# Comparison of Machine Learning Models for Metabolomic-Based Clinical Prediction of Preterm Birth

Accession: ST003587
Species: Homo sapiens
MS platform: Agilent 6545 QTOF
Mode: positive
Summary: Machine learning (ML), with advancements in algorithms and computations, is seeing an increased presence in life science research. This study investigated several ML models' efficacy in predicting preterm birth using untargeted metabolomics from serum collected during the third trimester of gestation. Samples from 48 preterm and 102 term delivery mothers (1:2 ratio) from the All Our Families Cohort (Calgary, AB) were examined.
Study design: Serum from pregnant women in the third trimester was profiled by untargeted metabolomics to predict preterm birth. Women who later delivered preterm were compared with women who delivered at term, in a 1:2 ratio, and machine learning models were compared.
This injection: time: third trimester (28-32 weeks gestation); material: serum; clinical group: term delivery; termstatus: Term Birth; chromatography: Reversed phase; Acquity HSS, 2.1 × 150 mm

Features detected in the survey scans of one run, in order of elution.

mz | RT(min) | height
303.153 | 12.51 | 2.9e3
140.068 | 12.51 | 1.6e3
583.392 | 12.51 | 8.8e2
541.384 | 12.51 | 8.4e2
487.338 | 12.52 | 3.8e3
531.362 | 12.52 | 3.5e3
635.483 | 12.52 | 1.4e3
553.344 | 12.52 | 1.0e3
532.455 | 12.53 | 8.9e2
486.413 | 12.54 | 6.1e2
381.203 | 12.55 | 1.1e3
512.428 | 12.57 | 1.0e3
510.413 | 12.57 | 9.8e2
477.354 | 12.58 | 1.4e3
500.429 | 12.58 | 7.5e2
548.611 | 12.60 | 7.1e2
99.968 | 12.61 | 1.1e3
380.313 | 12.61 | 6.1e2
535.395 | 12.63 | 3.3e3
425.288 | 12.64 | 6.9e2
143.959 | 12.65 | 2.4e3
447.270 | 12.65 | 1.3e3
470.346 | 12.65 | 1.1e3
267.158 | 12.65 | 6.4e2
126.967 | 12.65 | 6.2e2
145.954 | 12.66 | 8.9e2
139.987 | 12.67 | 7.9e2
243.883 | 12.69 | 8.5e2
536.611 | 12.69 | 6.7e2
487.338 | 12.73 | 1.3e3
502.351 | 12.74 | 1.8e3
363.181 | 12.74 | 3.2e3
409.327 | 12.75 | 9.6e2
574.408 | 12.76 | 6.8e2
491.308 | 12.78 | 7.9e2
558.397 | 12.78 | 1.3e3
535.323 | 12.78 | 8.7e2
460.267 | 12.80 | 1.1e3
502.387 | 12.85 | 3.1e3
521.418 | 12.91 | 1.9e3
582.205 | 12.94 | 1.8e3
584.486 | 12.95 | 2.7e3
559.130 | 12.95 | 1.0e3
605.374 | 12.96 | 1.4e3
535.333 | 12.96 | 1.3e3
539.428 | 12.96 | 6.5e2
559.393 | 12.97 | 2.9e3
541.384 | 12.97 | 2.5e3
542.385 | 12.97 | 1.6e3
519.400 | 12.97 | 6.0e2
543.398 | 12.97 | 1.4e3
535.395 | 12.97 | 8.9e2
581.375 | 12.97 | 6.9e2
489.353 | 12.98 | 3.8e3
90.976 | 12.98 | 1.6e3
519.306 | 12.98 | 1.5e3
557.378 | 12.98 | 6.4e2
635.483 | 12.99 | 8.4e2
675.377 | 12.99 | 9.0e2
281.247 | 12.99 | 6.2e2
586.502 | 13.00 | 4.2e3
226.951 | 13.00 | 2.5e3
493.324 | 13.00 | 2.1e3
537.350 | 13.00 | 1.6e3
633.467 | 13.00 | 1.2e3
491.308 | 13.00 | 7.7e2
565.380 | 13.00 | 6.2e2
158.964 | 13.00 | 1.7e3
511.335 | 13.00 | 1.5e3
437.191 | 13.00 | 1.2e3
243.941 | 13.00 | 1.0e3
107.966 | 13.00 | 8.5e2
469.325 | 13.00 | 7.6e2
613.441 | 13.01 | 1.2e3
517.383 | 13.01 | 1.8e3
539.367 | 13.01 | 1.5e3
591.386 | 13.02 | 8.5e2
449.140 | 13.02 | 6.2e2
395.219 | 13.04 | 3.4e3
483.266 | 13.04 | 5.9e2
461.285 | 13.04 | 1.8e3
406.327 | 13.06 | 2.7e3
380.314 | 13.07 | 1.3e3
469.387 | 13.08 | 8.1e2
514.445 | 13.09 | 2.7e3
489.353 | 13.12 | 1.7e3
535.333 | 13.12 | 1.3e3
457.325 | 13.12 | 9.2e2
90.976 | 13.12 | 8.6e2
579.359 | 13.12 | 7.1e2
511.335 | 13.12 | 6.8e2
617.473 | 13.13 | 3.6e3
615.457 | 13.13 | 2.9e3
639.455 | 13.13 | 1.3e3
493.325 | 13.13 | 1.2e3
539.366 | 13.13 | 1.1e3
495.340 | 13.13 | 7.0e2
631.452 | 13.13 | 6.3e2
589.442 | 13.14 | 2.9e3
557.377 | 13.14 | 2.3e3
611.424 | 13.14 | 1.2e3
140.068 | 13.14 | 1.2e3
613.441 | 13.14 | 1.1e3
541.384 | 13.14 | 1.1e3
633.467 | 13.14 | 8.6e2
463.374 | 13.14 | 2.1e3
517.384 | 13.14 | 1.9e3
637.439 | 13.14 | 8.3e2
675.377 | 13.14 | 6.2e2
607.390 | 13.15 | 3.6e3
558.471 | 13.15 | 9.6e2
485.356 | 13.15 | 7.8e2
423.343 | 13.16 | 7.0e2
380.208 | 13.17 | 3.8e3
339.181 | 13.18 | 1.3e3
540.460 | 13.22 | 7.8e2
460.267 | 13.33 | 1.4e3
409.234 | 13.34 | 5.9e2
409.234 | 13.49 | 1.5e3
515.368 | 13.57 | 6.2e2
365.134 | 13.70 | 1.1e3
483.306 | 13.70 | 1.0e3
105.953 | 13.80 | 8.5e2
286.905 | 13.87 | 6.8e2
284.910 | 13.96 | 1.6e3
245.879 | 14.00 | 9.1e2
243.884 | 14.03 | 2.4e3
424.253 | 14.10 | 1.9e3
639.455 | 14.10 | 1.0e3
382.223 | 14.10 | 8.4e2
640.549 | 14.10 | 4.0e3
425.246 | 14.10 | 3.1e3
341.197 | 14.11 | 7.3e2
541.382 | 14.11 | 9.2e2
441.403 | 14.23 | 8.7e2
619.488 | 14.38 | 5.9e2
146.980 | 14.47 | 3.5e3
103.955 | 14.48 | 2.2e3
393.296 | 14.49 | 9.4e2
284.114 | 14.58 | 8.5e2
629.232 | 14.58 | 7.1e2
388.210 | 14.59 | 6.1e2
299.138 | 14.60 | 1.5e3
494.564 | 14.60 | 6.6e2
641.188 | 14.61 | 9.9e2
584.261 | 14.62 | 2.0e3
244.884 | 14.70 | 6.9e2
338.340 | 14.71 | 2.9e3
523.598 | 14.71 | 6.0e2
205.969 | 14.71 | 6.0e2
642.564 | 14.72 | 1.5e3
147.952 | 14.73 | 6.8e2
187.982 | 14.73 | 9.5e2
252.972 | 14.73 | 7.5e2
284.910 | 14.74 | 3.7e3
128.962 | 14.74 | 1.2e3
57.934 | 14.74 | 7.3e2
70.991 | 14.75 | 3.7e3
115.964 | 14.75 | 3.1e3
101.964 | 14.75 | 2.3e3
245.879 | 14.75 | 2.1e3
124.964 | 14.75 | 1.9e3
116.952 | 14.75 | 1.8e3
286.905 | 14.75 | 1.5e3
117.959 | 14.75 | 1.4e3
139.988 | 14.75 | 4.4e3
126.967 | 14.75 | 3.1e3
160.949 | 14.75 | 2.5e3
141.983 | 14.75 | 1.6e3
92.005 | 14.75 | 9.8e2
78.999 | 14.75 | 9.5e2
125.972 | 14.75 | 6.5e2
85.941 | 14.76 | 3.1e3
91.008 | 14.76 | 1.9e3
84.945 | 14.76 | 1.4e3
285.911 | 14.76 | 5.9e2
140.995 | 14.76 | 4.2e3
92.503 | 14.76 | 1.2e3
188.978 | 14.76 | 1.2e3
138.980 | 14.76 | 1.1e3
162.944 | 14.76 | 1.0e3
113.947 | 14.76 | 8.8e2
71.990 | 14.76 | 7.2e2
142.991 | 14.77 | 1.8e3
111.020 | 14.77 | 1.3e3
87.936 | 14.78 | 1.2e3
102.954 | 14.78 | 6.7e2
263.236 | 14.84 | 1.2e3
614.533 | 14.84 | 2.6e3
317.268 | 14.85 | 3.6e3
655.424 | 14.85 | 2.2e3
299.257 | 14.85 | 2.1e3
597.506 | 14.85 | 1.1e3
253.252 | 14.85 | 8.1e2
642.565 | 14.85 | 1.5e3
651.421 | 14.95 | 7.7e2
654.430 | 14.97 | 2.1e3
127.072 | 18.54 | 7.8e2
959.962 | 18.57 | 7.0e2
143.032 | 18.57 | 6.3e2
